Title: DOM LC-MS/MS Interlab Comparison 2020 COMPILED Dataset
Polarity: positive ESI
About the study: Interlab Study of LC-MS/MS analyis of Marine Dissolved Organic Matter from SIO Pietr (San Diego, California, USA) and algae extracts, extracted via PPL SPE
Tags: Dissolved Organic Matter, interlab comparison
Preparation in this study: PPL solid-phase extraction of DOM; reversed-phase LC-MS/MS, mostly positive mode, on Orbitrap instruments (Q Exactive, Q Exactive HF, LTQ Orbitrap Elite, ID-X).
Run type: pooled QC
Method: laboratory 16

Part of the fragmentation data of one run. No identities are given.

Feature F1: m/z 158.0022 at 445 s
78.9967: 5,
97.0072: 29,
102.0909: 4,
106.9915: 26,
125.0020: 100,
148.0178: 3

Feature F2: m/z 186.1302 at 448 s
61.0103: 46,
62.9896: 8,
75.0257: 19,
77.0049: 10,
79.0205: 63,
93.0361: 51,
95.0153: 26,
107.0517: 17,
145.1035: 26,
163.1139: 100

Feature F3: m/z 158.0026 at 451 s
57.0700: 5,
78.9967: 6,
97.0073: 29,
102.0910: 5,
106.9916: 26,
125.0021: 100,
148.0181: 4

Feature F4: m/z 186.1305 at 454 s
61.0105: 50,
62.9898: 9,
75.0259: 21,
77.0051: 11,
79.0208: 70,
93.0364: 55,
95.0156: 27,
107.0520: 15,
145.1039: 30,
163.1144: 100

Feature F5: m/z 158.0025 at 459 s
57.0699: 2,
78.9966: 5,
97.0072: 28,
102.0909: 4,
106.9915: 25,
125.0020: 100,
148.0180: 4

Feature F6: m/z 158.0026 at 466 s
78.9967: 6,
97.0072: 29,
102.0910: 6,
106.9915: 26,
125.0020: 100,
148.0179: 4

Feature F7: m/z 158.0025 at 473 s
78.9968: 4,
97.0074: 26,
102.0911: 5,
106.9917: 26,
125.0023: 100,
148.0182: 3

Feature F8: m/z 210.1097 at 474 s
146.1054: 4,
151.0386: 4,
155.9744: 4,
186.9645: 6,
203.9383: 6,
204.9388: 9,
210.1099: 100

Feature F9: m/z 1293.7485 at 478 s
135.1167: 2,
189.1632: 4,
217.1585: 3,
235.1687: 3,
407.3311: 4,
435.3261: 4,
453.3354: 100,
454.3378: 4,
471.3460: 53,
647.3778: 16

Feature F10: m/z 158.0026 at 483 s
78.9968: 5,
97.0073: 26,
102.0910: 5,
106.9916: 23,
125.0021: 100,
148.0182: 3

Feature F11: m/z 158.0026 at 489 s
78.9968: 5,
95.0851: 2,
97.0073: 27,
102.0909: 6,
106.9916: 24,
125.0021: 100,
148.0179: 3

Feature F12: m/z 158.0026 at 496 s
78.9968: 5,
97.0073: 29,
102.0911: 7,
106.9916: 26,
125.0021: 100,
148.0182: 4

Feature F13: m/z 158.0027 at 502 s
57.0700: 3,
78.9967: 5,
97.0073: 28,
102.0910: 7,
106.9916: 23,
125.0021: 100,
148.0182: 5

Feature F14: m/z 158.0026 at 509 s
57.0700: 4,
78.9967: 5,
88.0754: 5,
97.0073: 28,
102.0910: 11,
106.9916: 25,
125.0021: 100,
148.0178: 4

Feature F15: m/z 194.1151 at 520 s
58.0653: 13,
107.0486: 1,
108.9608: 1,
135.0437: 44,
135.1165: 2,
149.0592: 1,
170.9723: 1,
194.1164: 100

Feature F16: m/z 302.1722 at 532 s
53.9846: 2,
65.0975: 3,
88.0755: 31,
101.0538: 2,
178.8921: 3,
224.8980: 11,
242.2473: 53,
278.8709: 4,
302.1716: 100

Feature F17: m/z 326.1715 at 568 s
98.9837: 6,
137.0593: 99,
138.0627: 33,
181.0786: 5,
224.0950: 6,
226.1108: 27,
227.1138: 12,
244.1219: 12,
245.1249: 5,
326.1717: 100

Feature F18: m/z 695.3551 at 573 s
84.9594: 3,
137.0593: 11,
221.0113: 28,
226.1107: 7,
239.0218: 53,
244.1220: 2,
254.1052: 2,
344.1524: 15,
362.1628: 3,
390.1572: 100

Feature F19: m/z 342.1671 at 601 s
57.0699: 2,
71.0853: 2,
83.0852: 2,
85.1006: 2,
91.0571: 3,
186.2201: 2,
218.8683: 2,
280.3148: 1,
324.2413: 2,
342.1665: 100

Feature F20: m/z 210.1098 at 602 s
81.0334: 3,
81.0695: 4,
105.1274: 3,
107.0847: 2,
116.0525: 2,
151.0382: 4,
168.0888: 2,
192.1002: 4,
195.1121: 5,
210.1097: 100

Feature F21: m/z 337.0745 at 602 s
63.9632: 2,
63.9660: 3,
80.9476: 4,
95.0851: 3,
151.0724: 3,
161.9334: 2,
221.1508: 4,
226.0432: 2,
226.7360: 2,
337.0723: 100

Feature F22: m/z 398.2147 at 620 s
81.0183: 100,
94.0261: 28,
108.0419: 8,
136.0732: 6,
150.0886: 11,
180.0992: 8,
192.0992: 6,
194.1148: 21,
210.1095: 21,
380.3153: 9

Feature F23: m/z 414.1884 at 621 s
96.9922: 100,
128.9819: 6,
166.0624: 12,
181.0872: 6,
210.0885: 11,
298.1030: 24,
302.1442: 7,
324.3261: 13,
325.3289: 54,
414.1883: 8

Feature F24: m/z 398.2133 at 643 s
81.0182: 100,
94.0259: 26,
108.0414: 9,
150.0882: 10,
164.1043: 8,
165.1118: 9,
180.0987: 10,
194.1143: 21,
210.1088: 14,
236.1248: 7

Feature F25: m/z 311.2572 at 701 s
57.0701: 41,
67.0542: 41,
69.0698: 57,
81.0697: 59,
95.0853: 60,
121.1009: 40,
153.1269: 75,
183.1375: 49,
279.2313: 81,
311.2551: 100

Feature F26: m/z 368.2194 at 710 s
81.0185: 3,
96.9921: 100,
128.9822: 4,
166.0625: 23,
181.0856: 18,
194.1157: 3,
196.0737: 7,
210.0890: 19,
210.1100: 34,
232.0916: 6

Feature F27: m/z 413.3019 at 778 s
82.9446: 1,
96.9920: 1,
171.0051: 4,
189.0155: 6,
256.0434: 1,
301.1067: 2,
301.1404: 18,
324.3247: 3,
356.7310: 1,
413.3077: 100

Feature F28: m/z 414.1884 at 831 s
74.0961: 14,
90.9764: 9,
96.9922: 100,
164.8065: 9,
298.1043: 11,
302.1425: 17

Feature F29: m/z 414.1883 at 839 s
96.9921: 100,
101.0704: 9,
163.0046: 11,
189.0143: 12,
215.2279: 9,
298.1038: 10,
302.1458: 15,
375.0788: 11,
395.4322: 10

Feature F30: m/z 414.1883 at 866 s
80.9689: 12,
90.9763: 32,
96.9922: 100,
108.8515: 11,
110.0000: 14,
302.1411: 18

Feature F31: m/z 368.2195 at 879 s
84.9595: 30,
90.9763: 100,
96.9922: 88,
210.0884: 19,
235.8690: 17,
263.8654: 20,
266.9109: 16,
320.8328: 19,
340.8007: 34,
358.8127: 25

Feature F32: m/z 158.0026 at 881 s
78.9968: 7,
97.0073: 29,
102.0911: 3,
106.9917: 28,
125.0022: 100,
129.9786: 5,
147.9893: 4,
148.0181: 4

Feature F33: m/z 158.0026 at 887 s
78.9968: 5,
97.0074: 27,
102.0910: 2,
106.9917: 23,
125.0022: 100,
148.0182: 4

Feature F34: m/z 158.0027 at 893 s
78.9968: 5,
97.0074: 28,
106.9917: 25,
125.0022: 100,
148.0182: 4

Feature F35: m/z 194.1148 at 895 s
58.0653: 12,
108.9610: 4,
113.9634: 3,
131.9740: 4,
135.0437: 33,
141.9703: 9,
149.0594: 2,
170.9730: 12,
188.9239: 5,
194.1163: 100

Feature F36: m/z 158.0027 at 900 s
78.9968: 5,
97.0073: 30,
106.9917: 25,
125.0022: 100,
148.0181: 4

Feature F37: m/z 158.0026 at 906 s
78.9967: 5,
97.0073: 29,
106.9916: 24,
125.0022: 100,
148.0181: 3

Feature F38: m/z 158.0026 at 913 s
78.9967: 5,
97.0073: 28,
106.9917: 25,
125.0022: 100,
148.0182: 3

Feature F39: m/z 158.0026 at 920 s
78.9968: 5,
97.0073: 27,
106.9917: 24,
125.0022: 100,
148.0180: 2

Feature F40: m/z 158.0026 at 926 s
53.9393: 3,
78.9968: 5,
97.0074: 26,
106.9917: 23,
125.0022: 100,
148.0179: 3

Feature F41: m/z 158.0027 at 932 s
53.9394: 4,
78.9968: 5,
97.0073: 28,
106.9917: 26,
125.0022: 100,
145.9698: 3,
148.0180: 3

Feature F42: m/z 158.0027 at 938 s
53.9393: 4,
78.9968: 6,
97.0074: 28,
106.9917: 24,
125.0022: 100,
127.9592: 2,
145.9700: 2,
148.0183: 3
